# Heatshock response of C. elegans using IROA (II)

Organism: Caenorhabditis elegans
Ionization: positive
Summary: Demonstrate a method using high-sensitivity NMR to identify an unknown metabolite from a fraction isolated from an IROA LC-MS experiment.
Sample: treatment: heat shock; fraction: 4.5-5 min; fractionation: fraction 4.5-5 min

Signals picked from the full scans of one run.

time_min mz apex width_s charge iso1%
4.04 164.0741 3.2e6 2 - -
4.04 343.0790 1.3e6 2 - -
4.04 146.0812 1.1e6 2 - -
4.04 311.1713 1.1e6 2 - -
4.04 354.1158 1.1e6 2 - -
4.04 165.0776 1.0e6 2 - -
4.04 344.0823 7.7e5 2 - -
4.04 313.1781 7.4e5 2 1 17
4.04 352.1090 6.1e5 2 - -
4.04 90.0550 5.1e5 2 - -
4.05 138.0915 4.1e6 2 1 6
4.05 111.0808 1.2e6 2 - -
4.05 111.0203 8.2e5 24 - -
4.05 146.1541 7.7e5 2 - -
4.05 336.2342 5.9e5 4 - -
4.05 168.0641 4.6e5 3 - -
4.05 330.1461 4.2e5 2 - -
4.05 375.0944 4.1e5 2 - -
4.06 103.0541 2.2e6 1 - -
4.06 170.1288 2.1e6 3 - -
4.06 125.0976 1.6e6 1 - -
4.06 102.0914 1.5e6 198 - -
4.06 331.2175 1.5e6 3 1 33
4.06 110.0775 1.4e6 2 - -
4.06 323.1907 1.2e6 3 - -
4.06 328.2074 1.2e6 3 - -
4.06 337.2378 7.3e5 3 - -
4.06 77.0377 5.4e5 2 - -
4.06 171.1320 5.0e5 2 - -
4.06 137.0458 4.7e5 2 - -
4.06 324.1941 4.5e5 2 - -
4.06 376.0980 4.2e5 2 - -
4.06 327.2043 4.1e5 3 - -
4.06 81.5206 3.1e6 15 - -
4.06 102.5356 1.5e6 55 - -
4.06 386.1690 9.8e5 1 - -
4.06 365.0611 7.5e5 2 - -
4.06 343.1898 5.3e5 2 - -
4.06 351.1310 4.5e5 2 - -
4.07 218.0769 1.7e6 4 - -
4.07 211.0535 1.6e6 4 - -
4.07 378.1424 1.6e6 3 - -
4.07 217.1191 1.4e6 3 - -
4.07 328.1390 1.3e6 3 - -
4.07 322.1873 1.3e6 4 - -
4.07 216.1429 1.1e6 3 - -
4.07 329.1428 9.9e5 3 - -
4.07 330.2142 8.9e5 3 - -
4.07 340.0943 8.1e5 2 - -
4.07 342.1865 6.9e5 3 - -
4.07 517.1888 6.8e5 3 - -
4.07 445.2505 6.0e5 1 - -
4.07 241.1675 5.5e5 2 - -
4.07 110.0778 5.3e6 1 - -
4.07 197.0985 4.9e6 3 - -
4.07 176.1230 4.4e6 3 - -
4.07 210.0501 4.1e6 4 - -
4.07 104.0576 3.8e6 2 - -
4.07 219.0804 3.7e6 4 - -
4.07 189.0714 2.9e6 3 - -
4.07 140.0682 2.7e6 3 - -
4.07 199.1162 2.4e6 3 - -
4.07 192.0655 1.5e6 3 - -
4.07 543.2218 1.4e6 3 - -
4.07 89.5068 1.3e6 20 - -
4.07 138.0728 1.3e6 3 - -
4.07 340.1956 9.2e5 3 - -
4.07 379.1457 7.6e5 4 - -
4.07 251.1350 6.9e5 2 - -
4.08 132.0526 4.0e6 3 - -
4.08 210.0949 4.0e6 3 - -
4.08 218.1222 3.8e6 3 - -
4.08 196.0952 3.0e6 3 - -
4.08 231.0741 2.8e6 2 - -
4.08 98.0773 1.9e6 3 - -
4.08 83.0582 1.8e6 3 - -
4.08 231.1341 1.7e6 2 - -
4.08 191.0895 1.5e6 3 - -
4.08 240.1044 1.5e6 2 - -
4.08 552.2518 1.4e6 3 1 35
4.08 91.0538 1.3e6 2 - -
4.08 119.0686 1.2e6 2 - -
4.08 232.0772 9.5e5 2 - -
4.08 133.0560 8.8e5 3 - -
4.08 97.0740 8.6e5 2 - -
4.08 377.1393 7.9e5 4 - -
4.08 298.0898 7.3e5 2 - -
4.08 232.1375 6.0e5 2 - -
4.08 82.0549 4.6e5 3 - -
4.08 176.1134 5.6e6 3 - -
4.08 139.0761 4.7e6 3 - -
4.08 114.0727 4.4e6 3 - -
4.08 124.0942 3.6e6 3 - -
4.08 190.0860 3.2e6 3 - -
4.08 118.0652 3.0e6 3 - -
4.08 156.0832 2.4e6 3 - -
4.08 241.1074 2.1e6 2 - -
4.08 151.0663 1.9e6 3 1 16
4.08 77.0382 1.8e6 3 - -
4.08 105.0610 1.4e6 2 - -
4.08 108.0525 1.4e6 3 - -
4.08 198.1134 1.4e6 3 - -
4.08 109.0744 1.3e6 3 - -
4.08 253.1159 1.3e6 3 - -
4.08 263.1495 1.1e6 2 - -
4.08 79.0539 8.2e5 2 - -
4.08 387.1727 7.4e5 2 - -
4.08 190.0755 7.2e5 2 - -
4.09 104.0576 4.6e6 1 - -
4.09 107.0492 3.5e6 3 - -
4.09 124.0853 1.8e6 3 - -
4.09 113.0693 1.7e6 3 - -
4.09 211.0985 1.3e6 2 - -
4.09 177.1291 1.2e6 3 - -
4.09 202.0993 1.2e6 3 - -
4.09 369.1124 9.2e5 3 - -
4.09 112.0885 8.5e5 2 - -
4.09 401.1107 7.4e5 2 - -
4.09 74.0233 7.1e5 2 - -
4.09 385.1656 4.1e5 2 - -
4.09 254.1191 4.1e5 3 - -
4.09 551.2485 1.4e6 3 - -
4.09 129.1046 1.3e6 3 - -
4.09 544.2252 1.1e6 3 - -
4.09 129.0916 7.8e5 3 - -
4.09 144.0810 6.7e5 2 - -
4.09 516.1459 5.9e5 1 - -
4.10 258.0655 1.5e6 3 - -
4.10 153.0658 1.1e6 3 - -
4.10 107.1051 8.3e5 3 - -
4.10 148.0758 8.1e5 3 - -
4.10 370.1157 7.3e5 3 - -
4.10 266.0111 6.9e5 4 - -
4.10 104.0616 6.5e5 3 - -
4.10 207.1131 6.5e5 3 - -
4.10 279.2153 4.1e5 2 - -
4.10 284.2257 4.8e6 3 1 27
4.10 105.0925 4.3e6 3 - -
4.10 250.0387 2.8e6 5 - -
4.10 251.0419 1.4e6 3 - -
4.10 286.2386 1.2e6 2 1 31
4.10 159.0861 1.1e6 4 - -
4.10 104.0891 8.5e5 3 - -
4.10 267.0974 7.7e5 2 - -
4.10 268.1008 5.8e5 3 - -
4.10 275.0411 5.8e5 2 - -
4.10 540.1425 5.6e5 3 - -
4.11 259.0690 3.3e6 5 1 10
4.11 283.0929 2.8e6 2 1 22
4.11 273.0593 2.6e6 2 - -
4.11 277.2023 2.4e6 3 - -
4.11 282.0895 1.9e6 2 - -
4.11 278.2056 1.9e6 3 - -
4.11 291.2491 1.5e6 3 - -
4.11 290.2457 1.5e6 3 - -
4.11 274.0630 1.1e6 2 - -
4.11 282.2190 7.9e5 2 - -
4.11 246.1173 7.2e5 3 - -
4.11 281.0862 7.0e5 2 - -
4.11 120.0920 6.8e5 3 - -
4.11 279.2086 6.6e5 3 - -
4.11 289.2424 6.4e5 2 - -
4.11 80.0495 4.3e5 13 - -
4.11 237.0869 3.6e6 2 - -
4.11 248.1236 2.5e6 2 1 23
4.11 247.1206 1.8e6 3 - -
4.11 238.0902 1.6e6 2 1 22
4.11 283.2224 1.5e6 3 - -
4.11 391.2843 1.4e6 13 - -
4.11 215.1680 1.3e6 2 1 25
4.11 212.1579 1.3e6 3 - -
4.11 94.0452 8.3e5 24 - -
4.11 219.1812 8.2e5 3 - -
4.11 201.0084 6.5e5 10 - -
4.11 270.1058 6.0e5 2 - -
4.11 82.0652 6.0e5 37 - -
4.11 218.1782 6.0e5 2 - -
4.11 127.0680 4.6e5 4 - -
4.11 539.1386 4.5e5 2 - -
4.11 269.1027 4.4e5 2 - -
4.11 556.1958 4.3e5 2 - -
4.11 112.0180 4.1e5 20 - -
4.12 81.5206 3.5e6 2 - -
4.12 142.0627 1.7e6 3 - -
4.12 261.1109 1.7e6 3 1 25
4.12 251.0775 1.5e6 3 - -
4.12 154.9903 1.5e6 27 - -
4.12 208.1445 1.3e6 3 - -
4.12 137.0459 1.2e6 3 - -
4.12 260.1075 1.0e6 3 - -
4.12 252.0812 8.5e5 2 - -
4.12 209.1479 8.0e5 2 - -
4.12 272.0205 5.9e5 2 - -
4.12 214.1645 5.9e5 2 - -
4.12 243.0740 5.0e5 3 - -
4.12 104.0303 4.9e5 11 - -
4.12 259.1042 4.7e5 2 - -
4.12 211.1543 4.5e5 2 - -
4.12 158.1177 2.1e6 2 1 9
4.12 385.1189 1.2e6 3 1 41
4.12 367.1615 7.6e5 3 - -
4.12 281.0507 5.6e5 2 - -
4.12 396.1555 5.6e5 3 - -
4.13 183.0629 1.4e6 4 1 14
4.13 384.1151 1.4e6 3 - -
4.13 143.0705 9.2e5 9 - -
4.13 123.0488 7.4e5 3 - -
4.13 398.1627 6.3e5 2 - -
4.13 223.0986 5.6e5 3 - -
4.13 141.0593 4.4e5 3 - -
4.13 281.1067 4.3e6 3 1 13
4.13 302.1962 1.6e6 3 1 18
4.13 113.9638 8.7e5 18 - -
4.13 397.1590 7.2e5 3 - -
4.13 159.9693 5.2e5 20 - -
4.13 171.0058 4.6e5 5 - -
4.13 197.0863 4.5e5 2 - -
4.13 254.1108 4.1e5 3 - -
4.14 196.0829 1.3e6 2 - -
4.14 203.1064 9.7e5 2 - -
4.14 145.0353 8.1e5 24 - -
4.14 181.1334 5.4e5 3 - -
4.14 202.1030 4.6e5 3 - -
4.14 185.1469 4.3e5 3 - -
4.14 74.0965 5.3e6 4 - -
4.14 143.9969 2.3e6 22 - -
4.14 181.1068 1.8e6 2 - -
4.14 311.1713 1.3e6 3 - -
4.14 158.9614 8.7e5 21 - -
4.14 313.1781 7.6e5 3 - -
4.14 180.1034 6.3e5 3 - -
4.14 201.0733 5.1e5 3 - -
4.15 182.9853 5.4e6 25 1 6
4.15 175.0868 1.8e6 3 - -
4.15 141.9587 1.6e6 21 - -
4.15 133.0860 1.3e6 2 - -
4.15 177.1122 7.0e5 2 - -
4.15 84.9597 6.0e5 20 - -
4.15 199.1447 5.2e5 4 - -
4.15 303.1556 5.1e5 3 - -
4.15 176.0898 5.1e5 3 - -
4.15 151.0965 4.9e5 3 - -
4.15 312.1748 4.8e5 3 - -
4.16 249.0466 2.3e6 3 - -
4.16 98.9843 1.7e6 3 - -
4.16 152.9472 1.1e6 5 - -
4.16 295.1289 8.2e5 3 - -
4.16 72.0809 7.7e5 17 - -
4.16 369.1741 7.5e5 2 1 34
4.16 300.1457 6.9e5 3 - -
4.16 296.1322 6.3e5 3 - -
4.16 89.0598 5.1e5 3 - -
4.16 309.1759 4.5e5 2 - -
4.16 308.1724 4.3e5 3 - -
4.16 188.1200 4.1e5 2 - -
4.16 243.0265 3.3e6 3 1 28
4.16 248.0432 1.5e6 3 - -
4.16 152.1071 1.2e6 3 - -
4.16 171.1314 1.1e6 3 - -
4.16 304.1590 9.5e5 3 1 25
4.16 247.0399 6.8e5 3 - -
4.16 403.0402 4.6e5 2 - -
4.16 178.0863 4.5e5 3 - -
4.16 203.1584 4.3e5 5 - -
4.17 193.9739 1.8e6 5 - -
4.17 151.0354 1.4e6 24 1 14
4.17 237.1362 8.4e5 3 - -
4.17 90.9767 8.4e5 4 - -
4.17 220.9346 7.9e5 4 - -
4.17 236.1329 7.2e5 3 - -
4.17 255.9441 6.2e5 5 - -
4.17 184.9857 5.6e5 21 - -
4.17 227.1027 1.4e6 2 - -
4.17 228.1062 6.1e5 2 - -
4.17 154.0499 4.4e5 3 - -
4.17 235.1294 4.2e5 3 - -
4.18 123.0488 6.9e5 4 - -
4.18 228.1210 4.7e5 2 - -
4.18 143.0275 4.5e5 2 - -
4.18 171.1492 1.6e6 32 1 18
4.18 200.0875 1.3e6 2 - -
4.18 206.1389 1.1e6 2 - -
4.18 99.5312 9.4e5 24 - -
4.18 195.0709 4.9e5 2 - -
4.18 138.1278 4.8e5 6 - -
4.19 254.1597 1.5e6 3 1 11
4.19 194.0674 1.5e6 2 - -
4.19 176.1661 6.6e5 2 1 20
4.19 175.1627 5.2e5 2 - -
4.19 199.0842 5.1e5 2 - -
4.19 287.1466 4.8e5 5 - -
4.19 231.0838 4.8e6 2 1 8
4.19 209.1022 2.1e6 2 1 7
4.19 210.1346 8.5e5 3 - -
4.19 300.0948 7.8e5 3 1 32
4.19 272.1087 5.6e5 3 - -
4.19 150.0494 5.3e5 3 - -
4.20 232.1288 2.7e6 3 - -
4.20 246.1133 2.4e6 3 - -
4.20 470.2411 2.3e6 2 1 39
4.20 231.1255 1.8e6 3 - -
4.20 170.5627 1.2e6 3 1 16
4.20 211.1380 1.0e6 3 - -
4.20 203.1107 9.3e5 2 - -
4.20 175.0779 8.8e5 3 - -
4.20 174.5761 8.1e5 2 - -
4.20 273.1121 7.9e5 3 - -
4.20 477.2646 6.6e5 2 - -
4.20 200.1491 6.5e5 3 1 22
4.20 486.2060 6.5e5 2 1 43
4.20 171.0644 6.4e5 3 2 30
4.20 479.2713 6.4e5 2 - -
4.20 230.1491 6.3e5 3 - -
4.20 194.1288 6.1e5 2 - -
4.20 198.1422 5.3e5 3 - -
4.20 274.2059 5.2e5 3 - -
4.20 485.2024 4.5e5 2 - -
4.20 204.1628 4.5e5 3 - -
4.20 177.1782 4.4e5 3 - -
4.20 273.2027 4.2e5 3 - -
4.20 248.1200 5.5e6 3 - -
4.20 247.1166 3.7e6 3 - -
4.20 202.1075 2.1e6 2 - -
4.20 299.0914 2.0e6 3 - -
4.20 222.0953 1.8e6 3 - -
4.20 469.2378 1.7e6 2 - -
4.20 182.1952 1.5e6 3 - -
4.20 461.2109 1.4e6 2 - -
4.20 308.1216 1.4e6 3 - -
4.20 462.2142 1.2e6 2 - -
4.20 264.0818 1.1e6 3 - -
4.20 478.2679 1.0e6 2 - -
4.20 307.1183 8.9e5 3 - -
4.20 265.1759 8.6e5 3 - -
4.20 90.0550 7.2e5 3 - -
4.20 468.2345 7.0e5 2 - -
4.20 476.2611 6.9e5 2 - -
4.20 463.2174 6.8e5 2 1 41
4.20 288.2303 6.4e5 3 - -
4.20 184.0970 6.3e5 3 - -
4.20 230.1223 6.3e5 3 - -
4.20 492.2235 5.0e5 2 1 48
4.20 93.0650 4.9e5 3 - -
4.20 154.5645 4.8e5 3 - -
4.20 315.0639 4.8e5 3 - -
4.20 174.1683 4.6e5 2 - -
4.20 467.2309 4.6e5 2 - -
4.20 266.1791 4.5e5 2 - -
4.20 258.0650 4.3e5 3 - -
4.21 173.1650 1.1e6 2 - -
4.21 181.1917 8.3e5 3 - -
4.21 276.1897 7.3e5 3 - -
4.21 289.2334 6.8e5 4 - -
4.21 265.0853 4.7e5 3 - -
4.21 326.0520 4.7e5 3 - -
4.21 192.1384 4.5e5 5 - -
4.22 282.2101 1.7e6 3 - -
4.22 161.1000 1.7e6 3 - -
4.22 153.1386 1.4e6 5 1 13
4.22 281.2068 7.9e5 3 - -
4.22 283.2134 6.6e5 3 1 31
4.22 162.1033 9.6e5 3 - -
4.22 275.1865 9.2e5 3 - -
4.22 147.0310 6.8e5 25 - -
4.22 146.1176 5.4e5 2 - -
4.22 210.1701 4.3e5 3 - -
4.23 199.9879 7.4e5 25 - -
4.23 171.9930 5.6e5 20 - -
4.23 157.0836 1.8e6 2 1 11
4.24 173.1285 2.7e6 3 1 9
4.24 243.1829 1.4e6 3 2 30
4.24 152.1282 4.9e5 3 - -
4.24 117.0909 4.6e5 3 - -
4.24 485.3586 4.4e5 3 - -
4.25 444.1776 3.9e6 3 1 12
4.25 441.1674 1.5e6 3 - -
4.25 206.1390 1.2e6 3 - -
4.25 191.1194 6.7e5 3 - -
4.25 207.1425 4.9e6 3 - -
4.25 443.1741 4.2e6 3 - -
4.25 200.1190 4.2e6 3 - -
4.25 428.1236 4.0e6 3 - -
4.25 429.1273 3.7e6 3 1 40
4.25 442.1707 2.6e6 3 - -
4.25 291.1451 1.2e6 2 1 31
4.25 465.1562 1.1e6 3 - -
4.25 440.1640 1.0e6 3 - -
4.25 450.1055 8.8e5 3 - -
4.25 451.1092 8.3e5 3 1 43
4.25 182.0892 7.5e5 3 - -
4.25 464.1533 6.9e5 3 - -
4.25 439.1606 6.5e5 3 - -
4.25 184.1697 4.5e5 3 - -
4.26 246.1536 5.3e6 3 1 27
4.26 188.1006 5.0e6 3 - -
4.26 179.0704 4.8e6 3 - -
4.26 136.0758 4.4e6 3 - -
4.26 187.0972 2.8e6 3 - -
4.26 245.1502 2.5e6 3 - -
4.26 143.0993 2.2e6 3 - -
